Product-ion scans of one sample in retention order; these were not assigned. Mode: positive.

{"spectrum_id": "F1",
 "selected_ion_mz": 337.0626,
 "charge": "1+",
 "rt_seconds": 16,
 "mz_values": [62.982, 80.948, 132.003, 138.053, 146.019, 160.035, 164.029, 175.046, 178.009, 203.077, 204.025, 217.056, 221.088, 233.051, 247.067, 261.046, 279.057, 337.062],
 "intensity_values": [3, 3, 17, 7, 6, 3, 3, 8, 5, 14, 27, 6, 5, 6, 6, 3, 17, 100]}

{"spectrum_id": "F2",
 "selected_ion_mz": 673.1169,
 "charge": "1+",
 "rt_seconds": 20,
 "mz_values": [199.991, 204.025, 279.055, 315.080, 337.023, 337.062, 381.026, 673.114],
 "intensity_values": [7, 10, 4, 57, 5, 100, 40, 5]}

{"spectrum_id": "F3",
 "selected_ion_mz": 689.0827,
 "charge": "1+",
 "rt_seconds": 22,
 "mz_values": [97.894, 143.923, 195.084, 258.965, 299.093, 315.080, 353.035, 353.232, 396.992, 496.810, 533.044, 567.265],
 "intensity_values": [6, 6, 6, 7, 8, 100, 33, 7, 21, 8, 7, 8]}

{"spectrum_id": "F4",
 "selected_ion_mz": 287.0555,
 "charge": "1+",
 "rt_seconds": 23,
 "mz_values": [56.966, 96.957, 132.066, 160.061, 161.063, 182.994, 201.005, 225.055, 227.020, 243.067, 269.048, 287.054],
 "intensity_values": [7, 8, 8, 11, 9, 79, 100, 21, 15, 15, 8, 33]}

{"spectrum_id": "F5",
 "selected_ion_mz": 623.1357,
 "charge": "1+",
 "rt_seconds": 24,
 "mz_values": [199.076, 225.055, 243.066, 261.075, 269.045, 287.055, 305.067, 331.045],
 "intensity_values": [5, 19, 19, 5, 9, 42, 14, 100]}

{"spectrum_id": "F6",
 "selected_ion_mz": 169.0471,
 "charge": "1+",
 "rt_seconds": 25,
 "mz_values": [70.040, 98.035, 126.030, 141.041, 151.037, 152.009],
 "intensity_values": [7, 12, 44, 100, 5, 25]}

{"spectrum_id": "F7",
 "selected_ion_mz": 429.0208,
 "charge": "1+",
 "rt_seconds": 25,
 "mz_values": [70.071, 91.880, 125.108, 126.084, 197.061, 225.055, 243.066, 245.939, 261.078, 269.045, 287.055, 305.067, 331.045],
 "intensity_values": [4, 9, 6, 6, 6, 26, 28, 6, 7, 16, 41, 20, 100]}

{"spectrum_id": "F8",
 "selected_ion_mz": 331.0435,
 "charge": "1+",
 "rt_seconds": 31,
 "mz_values": [56.965, 125.108, 144.033, 164.023, 181.065, 197.060, 199.076, 200.023, 201.056, 217.087, 225.055, 231.065, 243.066, 261.076, 269.044, 287.055, 305.066, 331.048],
 "intensity_values": [36, 12, 8, 14, 19, 8, 34, 9, 12, 12, 73, 10, 76, 13, 32, 100, 37, 64]}

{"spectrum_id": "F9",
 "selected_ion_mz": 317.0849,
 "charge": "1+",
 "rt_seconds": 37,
 "mz_values": [55.954, 182.042, 184.047, 231.056, 289.062, 317.085],
 "intensity_values": [3, 4, 5, 13, 15, 100]}

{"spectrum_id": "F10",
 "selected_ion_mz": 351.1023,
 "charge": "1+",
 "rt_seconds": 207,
 "mz_values": [56.965, 70.981, 241.054, 243.070, 257.049, 257.103, 259.065, 260.036, 261.080, 275.059, 278.045, 279.090, 303.694, 305.070, 323.080, 328.088],
 "intensity_values": [26, 11, 10, 9, 9, 4, 21, 11, 21, 6, 5, 7, 4, 74, 100, 5]}

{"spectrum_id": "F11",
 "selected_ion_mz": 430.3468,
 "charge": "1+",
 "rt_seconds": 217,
 "mz_values": [85.029, 217.190, 245.154, 323.268, 341.278, 358.283, 359.289, 377.299],
 "intensity_values": [5, 6, 7, 6, 6, 17, 100, 30]}

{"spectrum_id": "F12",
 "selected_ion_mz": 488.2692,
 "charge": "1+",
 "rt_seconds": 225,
 "mz_values": [100.992, 117.043, 124.960, 227.086, 269.893, 438.147, 444.280, 488.270],
 "intensity_values": [7, 6, 7, 8, 8, 8, 13, 100]}

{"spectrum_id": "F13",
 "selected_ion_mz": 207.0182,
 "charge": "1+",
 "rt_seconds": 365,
 "mz_values": [115.964, 116.972, 124.087, 133.975, 165.991, 184.002],
 "intensity_values": [100, 6, 6, 32, 9, 11]}

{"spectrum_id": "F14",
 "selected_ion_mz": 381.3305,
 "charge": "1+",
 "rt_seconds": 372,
 "mz_values": [125.022, 129.048, 145.043, 363.319, 381.330],
 "intensity_values": [4, 18, 22, 5, 100]}

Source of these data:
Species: Homo sapiens
Instrument: Q Exactive
Study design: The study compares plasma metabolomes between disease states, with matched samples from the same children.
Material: blood plasma
Method: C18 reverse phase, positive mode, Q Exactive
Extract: methanol-water 4:1
Clinical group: Kawasaki disease, acute illness
Title: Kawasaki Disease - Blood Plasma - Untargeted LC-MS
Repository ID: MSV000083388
